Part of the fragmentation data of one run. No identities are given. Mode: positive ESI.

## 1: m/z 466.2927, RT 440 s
- 121.1073:16%
- 123.1216:15%
- 133.1078:12%
- 140.0727:10%
- 145.1051:22%
- 161.0883:10%
- 165.0293:9%
- 175.1072:14%
- 183.0594:16%
- 201.1194:14%
- 215.1336:9%
- 217.1458:10%
- 217.1688:11%
- 231.1347:11%
- 233.1522:14%
- 247.1283:14%
- 249.0995:10%
- 249.1488:9%
- 263.1795:10%
- 351.2935:13%
- 409.2133:9%
- 427.2280:9%
- 438.2533:12%
- 463.2810:36%
- 463.3025:40%
- 464.2941:35%
- 464.4444:13%
- 466.2903:100%

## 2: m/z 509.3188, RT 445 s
- 133.0996:6%
- 184.0779:8%
- 201.1591:5%
- 253.1223:5%
- 256.2660:9%
- 261.1747:4%
- 269.1600:4%
- 271.1274:12%
- 273.1413:12%
- 275.1549:15%
- 276.1650:5%
- 287.1275:10%
- 289.0881:6%
- 289.1443:40%
- 290.1330:4%
- 291.1534:29%
- 292.1620:9%
- 303.1180:5%
- 307.1425:7%
- 371.1750:5%
- 471.2805:5%
- 480.3727:8%
- 481.3868:6%
- 489.3039:8%
- 506.2762:7%
- 507.1962:7%
- 507.3116:59%
- 509.3229:100%

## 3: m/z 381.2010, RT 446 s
- 157.1042:6%
- 189.0174:100%
- 190.0186:9%
- 285.1083:31%
- 379.2699:11%
- 381.2020:15%

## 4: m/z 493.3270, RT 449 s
- 107.0874:5%
- 183.0650:2%
- 189.0110:3%
- 217.1247:2%
- 217.1577:10%
- 218.1614:2%
- 241.1532:2%
- 259.1331:7%
- 271.1363:7%
- 272.1229:3%
- 273.1454:10%
- 275.1299:7%
- 275.1631:13%
- 276.1668:3%
- 277.1174:3%
- 277.1431:6%
- 285.1090:3%
- 319.2024:2%
- 413.3216:2%
- 477.3194:3%
- 477.3495:2%
- 490.2813:2%
- 490.3094:5%
- 491.3097:50%
- 493.3255:100%

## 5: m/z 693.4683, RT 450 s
- 184.0756:13%
- 189.0170:30%
- 285.1076:33%
- 286.1199:5%
- 333.1880:4%
- 333.2342:16%
- 333.2770:8%
- 335.2531:74%
- 336.2480:11%
- 381.2014:100%
- 382.2034:24%
- 383.1984:5%
- 691.4714:7%

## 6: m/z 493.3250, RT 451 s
- 149.0323:3%
- 184.0355:3%
- 184.0799:3%
- 187.1120:3%
- 217.1562:7%
- 243.1300:3%
- 259.1250:3%
- 271.1163:3%
- 271.1391:4%
- 273.1187:5%
- 273.1487:4%
- 275.1072:4%
- 275.1626:20%
- 277.1393:11%
- 283.2630:3%
- 453.3391:3%
- 490.2838:6%
- 491.3141:64%
- 493.3264:100%

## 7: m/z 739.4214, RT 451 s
- 171.0112:11%
- 184.0759:18%
- 189.0165:51%
- 203.1833:8%
- 285.1079:59%
- 286.1034:11%
- 313.2709:17%
- 314.2774:6%
- 367.1971:6%
- 367.2916:8%
- 369.2009:7%
- 370.2282:5%
- 379.2781:8%
- 381.1146:6%
- 381.2012:100%
- 382.2035:21%
- 383.2098:9%
- 383.2906:12%
- 395.2535:6%
- 395.2838:8%
- 399.1852:10%
- 411.2863:6%
- 425.3017:5%
- 427.2458:6%
- 599.4949:26%
- 601.5114:13%
- 736.4628:6%
- 737.3729:6%

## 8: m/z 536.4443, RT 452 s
- 100.0813:2%
- 118.0797:1%
- 142.9365:2%
- 184.0685:5%
- 199.0420:1%
- 237.1954:3%
- 254.2497:2%
- 256.2499:2%
- 257.1198:2%
- 273.1316:2%
- 281.2191:2%
- 283.2441:2%
- 297.2263:2%
- 340.2958:2%
- 399.1933:3%
- 456.2702:1%
- 459.3489:2%
- 467.2709:2%
- 493.3105:4%
- 494.2931:1%
- 508.4174:17%
- 509.4066:5%
- 533.3499:2%
- 533.4201:2%
- 534.3168:3%
- 534.4003:3%
- 534.4299:3%
- 536.4436:100%

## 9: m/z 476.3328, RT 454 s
- 150.0554:5%
- 164.0708:5%
- 178.0895:21%
- 179.0918:6%
- 242.1170:38%
- 243.1201:9%
- 248.1654:7%
- 256.1345:5%
- 260.1295:4%
- 262.1819:8%
- 274.1410:26%
- 276.1935:70%
- 277.1696:5%
- 277.1962:11%
- 288.1592:30%
- 290.2097:100%
- 291.2124:24%
- 320.1843:40%
- 321.1894:9%

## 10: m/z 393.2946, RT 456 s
- 95.0858:5%
- 145.1122:5%
- 149.0120:7%
- 175.1518:4%
- 181.0752:4%
- 189.0082:5%
- 205.0231:4%
- 264.2725:5%
- 300.1952:4%
- 311.2124:5%
- 355.2842:5%
- 359.2480:4%
- 391.2677:9%
- 391.3180:5%
- 393.2905:100%

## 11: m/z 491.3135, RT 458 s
- 109.1017:3%
- 121.1029:4%
- 161.1356:2%
- 178.0882:2%
- 184.0761:4%
- 191.1801:3%
- 205.1563:2%
- 207.1669:3%
- 211.0948:4%
- 212.2336:3%
- 214.0735:2%
- 215.1578:2%
- 217.1594:3%
- 219.1730:3%
- 237.1493:3%
- 241.1593:4%
- 271.1297:14%
- 273.0986:2%
- 273.1485:7%
- 274.1441:5%
- 275.1633:24%
- 276.1643:4%
- 466.2971:3%
- 473.2702:3%
- 488.2760:3%
- 489.2942:22%
- 489.3619:7%
- 491.3100:100%

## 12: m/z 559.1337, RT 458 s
- 172.1323:3%
- 174.9849:3%
- 184.0811:6%
- 217.1631:3%
- 220.2053:3%
- 223.1451:4%
- 226.1350:4%
- 245.1846:3%
- 252.1790:3%
- 255.2066:3%
- 257.1087:3%
- 281.1995:3%
- 300.0431:4%
- 301.1389:3%
- 311.2952:3%
- 319.1833:4%
- 321.2364:4%
- 324.2691:3%
- 341.2115:3%
- 357.2097:3%
- 493.3219:3%
- 519.3180:3%
- 521.2322:4%
- 534.4049:3%
- 556.3639:3%
- 557.3058:6%
- 557.3746:8%
- 559.1306:100%

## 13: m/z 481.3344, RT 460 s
- 97.0419:7%
- 149.1417:9%
- 153.0985:14%
- 159.1156:7%
- 175.0663:8%
- 181.0843:7%
- 184.0721:12%
- 184.1496:10%
- 184.1753:7%
- 227.1702:10%
- 239.1856:7%
- 242.2314:7%
- 245.1543:24%
- 247.1691:8%
- 253.1790:8%
- 259.1348:11%
- 261.1076:7%
- 261.1456:26%
- 262.1383:10%
- 263.1604:39%
- 275.1577:14%
- 352.3002:7%
- 439.2790:7%
- 449.3062:7%
- 461.3411:7%
- 478.2591:9%
- 478.3108:40%
- 479.3100:100%

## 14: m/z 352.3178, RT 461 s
- 96.0803:6%
- 105.0764:11%
- 107.0855:17%
- 109.0982:14%
- 111.1244:9%
- 114.0572:26%
- 121.1060:14%
- 123.1295:9%
- 125.0004:21%
- 133.1112:6%
- 135.1107:15%
- 147.1204:8%
- 149.0306:5%
- 161.1360:7%
- 165.0813:9%
- 173.1251:8%
- 184.0746:100%
- 191.1777:7%
- 198.1486:8%
- 212.1741:7%
- 226.1842:5%
- 247.2470:8%
- 256.2641:6%
- 264.2688:10%
- 265.2685:12%
- 292.2542:9%
- 296.2547:7%
- 352.3204:81%

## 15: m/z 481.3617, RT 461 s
- 95.0572:3%
- 123.1209:3%
- 133.1003:3%
- 147.1198:4%
- 175.1151:4%
- 189.0983:3%
- 241.1294:3%
- 241.1613:5%
- 245.1310:4%
- 253.1775:3%
- 255.1564:4%
- 261.1431:7%
- 263.1280:3%
- 263.1665:6%
- 264.1645:3%
- 275.1636:3%
- 421.3159:2%
- 439.3132:3%
- 441.3151:2%
- 449.3279:3%
- 459.2526:3%
- 463.3597:4%
- 478.2968:8%
- 478.3320:9%
- 479.2759:20%
- 479.3147:46%
- 479.4254:3%
- 481.3590:100%

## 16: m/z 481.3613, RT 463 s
- 95.0871:5%
- 115.0539:5%
- 121.0722:5%
- 123.0873:4%
- 138.0517:5%
- 160.0704:5%
- 177.1704:5%
- 213.1621:6%
- 227.1775:6%
- 239.2397:5%
- 245.1504:6%
- 261.1430:18%
- 275.1508:6%
- 275.1714:9%
- 291.2128:6%
- 351.2566:6%
- 438.3029:5%
- 441.2269:7%
- 461.3279:7%
- 463.3528:5%
- 478.3122:12%
- 478.4244:6%
- 479.3145:100%

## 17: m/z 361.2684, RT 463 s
- 98.1050:6%
- 121.0278:6%
- 131.0982:5%
- 149.0246:100%
- 150.0588:7%
- 178.0930:10%
- 255.0861:4%
- 266.1140:5%
- 297.2760:4%
- 313.1894:12%
- 330.2078:6%
- 331.2094:6%

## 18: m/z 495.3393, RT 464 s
- 119.0831:2%
- 184.0807:3%
- 259.1685:3%
- 273.1434:6%
- 275.1599:45%
- 276.1654:8%
- 277.1544:4%
- 277.1764:4%
- 285.1516:4%
- 303.1569:36%
- 304.1591:6%
- 492.3143:11%
- 493.3298:52%
- 495.3430:100%

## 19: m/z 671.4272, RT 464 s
- 184.0733:18%
- 189.0203:7%
- 272.1482:6%
- 285.0955:6%
- 289.1595:6%
- 301.1393:7%
- 311.2875:35%
- 312.2981:13%
- 327.2135:6%
- 341.2225:7%
- 357.2306:6%
- 385.2385:32%
- 386.2312:6%
- 389.3024:9%
- 390.3011:7%
- 391.2594:7%
- 393.2926:6%
- 395.2145:21%
- 395.2860:6%
- 396.2231:6%
- 623.3357:7%
- 635.4438:6%
- 641.4006:5%
- 668.5107:6%
- 669.3503:8%
- 669.4075:17%
- 669.5291:7%
- 671.4276:100%

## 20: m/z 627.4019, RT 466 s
- 117.0952:7%
- 135.1009:6%
- 167.1115:5%
- 173.0868:7%
- 213.1078:5%
- 225.1272:5%
- 256.2435:8%
- 256.2653:11%
- 311.2923:44%
- 312.2910:16%
- 313.1930:6%
- 351.2999:6%
- 389.2542:7%
- 447.2817:6%
- 493.3339:5%
- 542.0150:5%
- 608.3814:5%
- 624.0302:23%
- 624.3368:5%
- 624.4078:8%
- 624.4484:7%
- 624.5684:6%
- 625.0172:5%
- 625.0721:6%
- 625.3438:11%
- 625.3771:14%
- 625.4387:20%
- 627.4016:100%

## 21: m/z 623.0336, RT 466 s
- 204.9771:4%
- 269.9399:4%
- 287.9528:4%
- 289.9462:7%
- 311.2912:13%
- 329.9567:4%
- 331.9559:14%
- 351.9586:9%
- 353.9476:5%
- 373.9671:5%
- 393.9738:18%
- 413.9773:11%
- 414.9647:5%
- 415.9737:12%
- 455.9823:13%
- 457.9745:6%
- 475.9947:23%
- 477.9865:37%
- 478.9761:5%
- 494.0155:4%
- 540.0062:100%
- 541.0059:13%
- 558.0156:23%
- 602.0175:4%
- 621.3935:7%
- 623.0306:85%

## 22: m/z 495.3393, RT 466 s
- 212.2363:5%
- 213.1604:3%
- 259.1586:4%
- 273.1452:7%
- 275.1589:48%
- 276.1651:7%
- 303.1494:16%
- 304.1539:5%
- 492.3219:9%
- 493.2456:9%
- 493.3238:76%
- 495.3408:100%

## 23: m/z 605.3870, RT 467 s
- 107.0877:5%
- 168.0675:5%
- 184.0704:8%
- 229.1023:4%
- 253.1860:4%
- 255.2142:4%
- 273.0949:4%
- 278.1823:4%
- 285.1879:4%
- 311.2929:37%
- 312.3004:13%
- 314.2090:4%
- 351.2070:4%
- 385.2430:4%
- 443.3912:4%
- 460.8091:4%
- 477.3101:4%
- 492.3232:5%
- 509.1363:4%
- 529.4089:4%
- 568.4677:4%
- 570.4409:5%
- 571.3901:4%
- 602.4760:6%
- 603.3440:12%
- 603.4107:28%
- 603.4957:6%
- 605.3884:100%

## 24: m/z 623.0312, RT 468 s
- 125.9949:5%
- 287.9430:5%
- 289.9443:7%
- 290.9259:4%
- 291.9392:5%
- 329.9608:5%
- 331.9526:7%
- 333.9467:5%
- 351.9591:10%
- 353.9584:5%
- 354.9442:4%
- 371.9700:5%
- 393.9673:30%
- 413.9771:24%
- 415.9718:16%
- 455.9868:24%
- 457.9924:6%
- 475.9953:22%
- 477.9874:34%
- 496.0072:4%
- 539.8812:5%
- 540.0074:100%
- 541.0099:20%
- 558.0161:26%
- 621.3014:4%
- 623.0320:91%

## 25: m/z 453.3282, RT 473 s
- 105.0738:14%
- 109.1051:8%
- 133.1061:11%
- 135.0828:7%
- 145.0678:9%
- 145.1030:15%
- 147.1190:8%
- 159.1176:22%
- 161.1371:10%
- 163.1159:6%
- 173.1382:10%
- 175.1501:7%
- 189.1647:8%
- 201.1619:39%
- 202.1605:7%
- 203.1772:12%
- 215.1059:11%
- 215.1436:100%
- 216.1477:14%
- 217.1521:10%
- 219.1468:7%
- 219.1792:10%
- 221.1600:10%
- 385.2379:6%
- 413.2096:9%
- 413.2827:7%
- 451.2596:7%
- 451.3134:25%

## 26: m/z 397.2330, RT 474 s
- 95.0969:6%
- 98.9890:7%
- 107.0881:7%
- 121.0702:10%
- 140.0747:5%
- 157.1117:8%
- 159.1208:8%
- 161.1406:7%
- 171.0105:10%
- 171.1139:8%
- 175.0167:8%
- 175.1477:6%
- 184.0703:5%
- 187.1148:6%
- 189.0173:14%
- 203.0916:5%
- 217.1911:5%
- 218.0440:6%
- 253.2004:6%
- 285.1116:19%
- 287.1227:22%
- 299.1062:9%
- 301.1465:6%
- 325.1784:5%
- 395.2797:12%
- 397.2304:100%

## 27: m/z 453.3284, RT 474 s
- 109.1087:8%
- 121.1052:11%
- 123.1215:8%
- 133.1037:15%
- 135.0827:19%
- 135.1188:8%
- 145.1041:28%
- 159.1192:15%
- 161.0912:12%
- 161.1382:21%
- 163.1170:10%
- 182.1115:8%
- 193.1615:8%
- 201.1621:39%
- 202.1693:10%
- 205.1600:8%
- 207.1736:8%
- 215.1431:69%
- 217.1541:17%
- 219.1770:17%
- 221.1407:13%
- 231.1398:17%
- 233.1571:11%
- 411.2635:10%
- 451.2458:9%
- 451.2836:10%
- 451.3342:15%
- 453.3223:100%

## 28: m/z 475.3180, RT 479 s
- 145.1061:1%
- 159.1131:1%
- 173.1387:1%
- 177.1330:1%
- 188.1443:1%
- 201.0972:1%
- 201.1251:3%
- 207.1721:1%
- 211.0938:1%
- 216.1447:2%
- 217.1619:1%
- 219.1368:1%
- 233.1484:1%
- 257.1513:4%
- 258.1340:1%
- 259.1278:1%
- 260.1664:1%
- 271.1307:2%
- 275.1247:1%
- 281.1546:1%
- 282.1600:1%
- 283.1479:1%
- 284.1662:1%
- 457.3075:1%
- 473.3024:3%
- 473.3516:1%
- 473.4848:1%
- 475.3166:100%

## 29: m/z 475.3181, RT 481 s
- 119.0817:2%
- 125.1020:3%
- 133.1084:2%
- 161.0989:2%
- 183.0636:2%
- 184.0746:2%
- 189.1643:3%
- 201.1586:2%
- 211.0976:2%
- 215.1320:2%
- 219.1739:3%
- 234.1672:2%
- 257.1492:5%
- 259.1285:2%
- 271.0971:2%
- 271.1391:5%
- 275.1395:3%
- 277.1426:3%
- 283.1696:2%
- 415.3138:2%
- 431.2670:3%
- 433.3182:3%
- 437.2726:2%
- 472.3066:2%
- 473.2181:2%
- 473.2990:10%
- 473.3561:5%
- 475.3175:100%

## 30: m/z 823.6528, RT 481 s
- 184.0726:64%
- 351.3033:4%
- 399.2090:7%
- 399.2469:16%
- 400.2599:7%
- 413.2479:4%
- 413.2753:4%
- 421.3295:8%
- 423.3143:100%
- 424.3177:29%
- 425.3280:8%
- 441.3330:22%
- 442.3362:5%
- 445.3043:9%
- 447.3247:8%
- 449.3033:5%
- 449.3286:6%
- 450.2988:9%
- 451.3280:7%
- 451.3720:17%
- 464.3203:4%
- 464.3497:4%

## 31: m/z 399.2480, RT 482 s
- 95.0887:31%
- 107.0897:26%
- 109.1039:38%
- 119.0887:21%
- 121.1049:25%
- 123.1213:25%
- 133.1009:20%
- 135.1190:26%
- 145.1025:26%
- 147.1198:30%
- 149.1002:14%
- 157.1038:36%
- 159.1182:47%
- 161.0968:15%
- 163.1120:22%
- 171.1185:15%
- 175.1114:54%
- 187.1502:18%
- 197.1321:15%
- 201.1292:27%
- 205.1924:14%
- 215.1449:18%
- 229.1595:17%
- 287.1252:23%
- 341.2826:19%
- 365.3155:53%
- 383.3320:65%
- 399.2494:100%

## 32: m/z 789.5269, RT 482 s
- 184.0746:19%
- 301.1398:7%
- 399.2478:100%
- 400.2534:26%
- 411.2490:13%
- 412.2563:4%
- 413.2639:95%
- 414.2675:28%

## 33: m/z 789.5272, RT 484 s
- 184.0739:10%
- 301.1402:5%
- 399.2475:94%
- 400.2529:24%
- 411.2493:4%
- 413.2636:100%
- 414.2670:26%
- 415.2700:4%

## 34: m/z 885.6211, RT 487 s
- 413.2633:14%
- 491.3114:12%
- 492.3170:8%
- 493.3271:11%
- 495.3420:100%
- 496.3466:31%
- 497.3524:7%

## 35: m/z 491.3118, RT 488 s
- 153.0799:1%
- 184.0807:1%
- 189.1668:1%
- 190.9805:1%
- 194.1268:1%
- 198.0866:1%
- 201.1564:2%
- 225.1139:1%
- 243.1391:1%
- 255.1244:2%
- 257.1503:3%
- 258.1602:1%
- 259.1356:1%
- 259.1682:3%
- 273.1459:4%
- 275.1505:4%
- 276.1527:1%
- 291.1592:1%
- 293.1789:1%
- 307.2319:1%
- 423.3303:1%
- 447.2862:1%
- 449.3022:1%
- 453.3400:1%
- 471.3131:1%
- 489.2824:2%
- 489.3580:3%
- 491.3096:100%

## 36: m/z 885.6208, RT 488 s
- 413.2651:18%
- 414.2637:4%
- 491.3130:9%
- 492.3131:6%
- 493.3268:15%
- 494.3275:6%
- 495.3409:100%
- 496.3460:34%
- 497.3491:8%

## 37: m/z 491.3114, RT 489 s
- 109.1093:3%
- 133.1043:2%
- 139.0675:2%
- 145.1043:2%
- 160.0894:2%
- 161.1363:2%
- 195.1047:2%
- 217.1579:4%
- 219.1633:2%
- 225.0909:2%
- 233.0243:2%
- 241.1443:2%
- 255.1277:3%
- 257.1502:12%
- 258.1529:4%
- 259.1207:2%
- 259.1612:3%
- 273.1128:3%
- 273.1478:11%
- 275.1604:5%
- 289.1371:2%
- 291.1602:4%
- 447.3232:2%
- 449.3111:2%
- 488.3365:2%
- 489.3030:5%
- 489.3530:6%
- 491.3139:100%

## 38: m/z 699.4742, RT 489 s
- 184.0741:100%
- 226.9552:5%
- 307.1498:4%
- 337.2765:13%
- 389.2372:5%
- 413.2656:11%
- 696.4978:5%
- 697.3657:7%
- 697.4547:13%
- 699.4803:42%

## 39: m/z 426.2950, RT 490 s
- 95.0868:7%
- 133.1030:9%
- 145.1014:6%
- 145.1243:6%
- 149.1334:8%
- 159.1126:5%
- 165.0669:5%
- 171.1252:5%
- 177.1606:5%
- 187.1397:8%
- 188.1686:5%
- 203.1049:6%
- 203.1849:6%
- 233.1134:5%
- 240.1858:5%
- 263.2427:8%
- 357.2537:5%
- 423.3346:6%
- 424.3473:9%
- 426.2921:100%

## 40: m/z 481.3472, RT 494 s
- 96.0949:1%
- 121.1043:2%
- 123.1199:1%
- 124.0920:1%
- 126.0714:1%
- 143.0794:1%
- 177.1147:1%
- 215.1751:2%
- 238.1566:1%
- 239.1269:7%
- 240.1347:3%
- 241.1511:2%
- 241.2179:4%
- 261.1454:3%
- 277.1541:2%
- 279.1592:2%
- 301.1330:2%
- 367.2773:1%
- 413.2568:8%
- 414.2611:4%
- 441.3184:1%
- 443.3556:2%
- 447.2966:1%
- 478.2900:5%
- 478.3343:12%
- 479.3473:23%
- 481.3478:100%

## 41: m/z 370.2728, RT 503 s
- 188.0738:13%
- 342.2426:100%
- 343.2454:22%
- 370.2715:71%

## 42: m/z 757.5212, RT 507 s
- 146.9848:4%
- 184.0742:100%
- 185.0747:10%
- 612.5383:4%
- 754.4730:6%
- 754.5651:5%
- 755.4074:6%
- 755.4896:24%
- 757.5106:41%

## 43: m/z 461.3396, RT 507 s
- 95.0931:5%
- 105.0785:3%
- 113.1001:9%
- 131.0888:4%
- 145.1035:3%
- 161.1329:4%
- 163.1567:3%
- 187.1488:4%
- 191.1832:4%
- 212.1144:3%
- 229.1519:4%
- 231.1684:3%
- 242.1697:3%
- 256.1360:5%
- 259.1201:7%
- 259.1836:3%
- 275.1632:5%
- 417.3026:3%
- 418.3008:4%
- 419.3242:8%
- 420.2734:3%
- 458.4226:4%
- 458.4699:6%
- 459.3275:27%
- 459.3750:9%
- 459.4595:5%
- 459.4906:5%
- 461.3377:100%

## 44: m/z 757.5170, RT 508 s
- 184.0744:78%
- 612.5296:4%
- 754.4348:4%
- 754.5077:7%
- 755.3774:4%
- 755.4775:21%
- 757.5153:100%

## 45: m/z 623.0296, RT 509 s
- 125.9935:6%
- 204.9772:6%
- 287.9461:7%
- 289.9457:9%
- 291.9410:9%
- 309.9362:5%
- 331.9546:12%
- 351.9624:8%
- 373.9638:7%
- 393.9697:18%
- 413.9615:11%
- 415.9740:14%
- 455.9880:18%
- 457.9725:6%
- 475.9987:29%
- 477.9146:6%
- 477.9880:34%
- 478.9927:8%
- 539.9083:6%
- 540.0085:94%
- 541.0113:18%
- 558.0052:26%
- 620.3930:5%
- 620.4686:10%
- 620.5266:11%
- 621.4203:13%
- 621.4481:14%
- 623.0248:100%

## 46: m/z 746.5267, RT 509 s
- 115.0744:12%
- 117.0908:21%
- 157.1169:12%
- 175.1340:20%
- 184.0746:100%
- 185.0711:12%
- 233.1807:18%
- 255.1598:12%
- 279.2659:13%
- 313.2011:10%
- 361.2746:20%
- 371.2291:10%
- 389.2540:18%
- 390.2666:18%
- 447.2906:27%
- 505.3065:10%
- 505.3423:21%
- 585.5250:16%
- 602.5211:16%
- 621.4066:11%
- 679.4695:11%
- 705.4828:48%
- 706.4395:13%
- 706.4750:15%
- 743.4043:12%
- 743.4985:23%
- 744.4680:16%
- 744.5197:25%

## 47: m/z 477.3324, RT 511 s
- 133.0672:1%
- 145.1013:1%
- 161.0975:1%
- 217.1578:9%
- 218.1631:2%
- 243.1577:1%
- 249.2081:1%
- 257.1445:1%
- 259.1626:7%
- 260.1741:2%
- 261.1759:1%
- 262.1292:1%
- 273.1412:2%
- 275.1648:16%
- 276.1615:3%
- 300.1969:1%
- 343.1982:1%
- 358.8035:1%
- 433.3203:1%
- 435.3256:1%
- 437.2425:2%
- 437.3510:1%
- 474.2858:1%
- 475.2276:1%
- 475.3136:9%
- 475.3579:4%
- 475.4111:2%
- 477.3329:100%

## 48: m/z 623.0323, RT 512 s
- 178.0953:6%
- 204.9750:7%
- 247.9361:6%
- 290.9258:6%
- 311.9461:7%
- 329.9554:8%
- 331.9511:11%
- 351.9526:11%
- 393.9728:20%
- 413.9779:9%
- 415.9661:17%
- 455.9191:6%
- 455.9881:20%
- 457.9840:6%
- 475.9923:24%
- 477.9871:34%
- 478.9983:7%
- 539.8984:7%
- 540.0079:70%
- 540.9932:14%
- 558.0153:37%
- 619.4482:8%
- 620.4416:9%
- 620.5421:10%
- 621.3820:8%
- 621.4222:13%
- 621.4714:12%
- 623.0343:100%

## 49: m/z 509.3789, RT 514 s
- 159.1231:3%
- 160.1205:3%
- 167.1423:3%
- 169.1591:3%
- 211.0974:3%
- 256.2641:5%
- 275.1605:3%
- 285.0884:3%
- 321.1785:4%
- 326.2615:4%
- 373.3452:3%
- 399.0772:4%
- 399.1691:7%
- 443.3157:3%
- 450.2563:3%
- 465.3066:3%
- 467.3305:4%
- 469.3143:6%
- 475.3170:5%
- 506.3260:8%
- 506.3730:6%
- 506.4700:3%
- 507.2000:3%
- 507.2830:5%
- 507.3119:6%
- 507.3556:16%
- 507.3873:15%
- 509.3774:100%

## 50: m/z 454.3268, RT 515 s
- 105.0724:7%
- 107.0846:6%
- 109.1009:6%
- 121.0653:6%
- 121.0913:6%
- 145.1005:9%
- 147.1161:9%
- 161.0785:7%
- 161.1362:10%
- 171.1149:8%
- 184.0751:6%
- 189.1660:19%
- 201.1673:9%
- 203.1807:7%
- 215.1422:6%
- 217.1596:95%
- 218.1328:8%
- 218.1623:20%
- 235.1687:9%
- 413.2644:9%
- 415.2860:7%
- 415.3185:7%
- 419.3223:6%
- 437.3186:8%
- 451.3228:6%
- 451.3601:7%
- 452.3218:6%
- 454.3293:100%

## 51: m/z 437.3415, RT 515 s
- 95.0879:4%
- 105.0714:6%
- 119.0872:6%
- 133.1110:6%
- 147.1110:6%
- 147.1556:4%
- 161.0987:5%
- 161.1362:12%
- 175.1136:4%
- 178.1007:4%
- 189.1648:12%
- 190.1654:6%
- 193.1284:5%
- 203.1837:9%
- 217.1134:6%
- 217.1602:100%
- 218.1658:16%
- 435.3244:9%

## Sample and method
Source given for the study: animalia
Mass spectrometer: maXis
Preparation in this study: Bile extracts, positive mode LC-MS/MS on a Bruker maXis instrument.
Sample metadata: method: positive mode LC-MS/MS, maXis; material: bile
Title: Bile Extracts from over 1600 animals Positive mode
